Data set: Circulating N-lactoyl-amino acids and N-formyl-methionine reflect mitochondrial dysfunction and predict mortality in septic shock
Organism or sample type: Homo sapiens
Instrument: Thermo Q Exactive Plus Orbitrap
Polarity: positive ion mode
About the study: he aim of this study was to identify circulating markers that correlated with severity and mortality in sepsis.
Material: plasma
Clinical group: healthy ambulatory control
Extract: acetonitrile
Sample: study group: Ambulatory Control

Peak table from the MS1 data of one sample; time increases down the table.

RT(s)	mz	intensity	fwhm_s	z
225	160.097	1.4e5	8	-
225	182.102	1.2e5	11	-
225	128.045	1.2e5	15	-
225	151.039	1.1e5	5	-
225	141.066	1.1e5	13	-
225	554.187	9.8e4	5	-
225	168.102	9.7e4	10	-
225	100.039	9.1e4	15	-
225	118.050	8.9e4	12	-
225	126.022	8.8e4	6	-
225	235.118	7.9e4	5	-
225	301.118	7.8e4	16	-
225	157.061	7.7e4	8	-
225	224.092	7.3e4	4	-
225	131.082	7.2e4	12	-
225	154.050	6.8e4	7	-
225	271.227	6.4e4	18	-
225	157.086	6.2e4	12	-
225	173.081	6.0e4	15	-
225	140.046	5.9e4	10	-
225	141.055	5.5e4	6	-
225	314.084	5.5e4	6	-
225	183.065	5.5e4	5	-
225	81.070	4.7e4	26	-
225	140.034	4.2e4	8	-
225	168.033	4.1e4	10	-
225	109.065	4.1e4	6	-
226	170.118	1.0e6	5	-
226	188.128	4.1e5	5	-
226	182.048	2.6e5	5	-
226	180.048	2.3e5	5	-
226	170.970	2.2e5	9	-
226	142.123	2.1e5	5	-
226	204.087	2.0e5	5	-
226	85.028	2.0e5	4	-
226	186.076	1.4e5	7	-
226	153.041	1.4e5	12	-
226	255.098	1.3e5	6	-
226	146.081	1.2e5	6	-
226	187.096	8.5e4	10	-
226	123.055	8.5e4	17	-
226	137.060	7.9e4	6	-
226	113.060	7.0e4	8	-
226	135.080	6.3e4	68	-
226	190.144	5.9e4	12	-
226	113.071	5.7e4	38	-
226	562.249	5.6e4	9	-
226	126.055	5.5e4	21	-
226	131.070	5.3e4	14	-
226	238.107	5.3e4	10	-
226	200.092	4.2e4	11	-
226	87.055	4.1e4	41	-
226	101.060	4.1e4	14	-
226	187.071	3.9e4	11	-
227	271.092	3.9e5	7	1
227	466.316	1.3e5	5	1
227	175.071	1.2e5	8	-
227	101.017	9.3e4	41	-
227	287.200	7.5e4	4	-
227	269.190	6.3e4	5	-
227	361.166	5.7e4	7	-
227	597.175	5.6e4	5	-
227	102.066	5.1e4	11	-
227	93.022	4.2e4	72	-
227	483.343	4.1e4	5	-
228	254.220	4.5e5	7	-
228	128.071	1.9e5	17	-
228	256.224	1.6e5	7	-
228	240.144	1.0e5	5	-
228	189.069	7.4e4	9	-
228	430.295	6.5e4	5	-
228	237.149	5.7e4	7	-
228	132.102	5.5e4	16	-
228	448.306	5.4e4	5	-
230	244.066	3.3e5	7	-
230	180.102	2.6e5	7	-
230	150.113	1.5e5	5	-
230	252.125	1.1e5	7	-
230	186.113	8.4e4	15	-
230	243.069	8.4e4	7	-
230	120.044	7.7e4	5	-
230	154.086	6.9e4	10	-
230	262.960	5.7e4	6	-
230	146.980	5.2e4	26	-
230	231.134	4.3e4	6	-
230	277.209	4.1e4	8	-
230	175.108	4.1e4	11	-
231	100.022	4.5e5	9	-
231	229.118	3.6e5	6	-
231	155.070	1.5e5	7	-
231	273.144	8.3e4	6	1
231	176.103	7.9e4	7	-
231	347.222	7.1e4	5	-
231	127.112	6.6e4	6	-
231	275.160	4.7e4	5	-
231	109.101	4.6e4	10	-
231	593.180	4.0e4	7	-
231	105.001	3.9e4	6	-
232	118.065	7.0e5	5	-
232	144.045	4.5e5	5	-
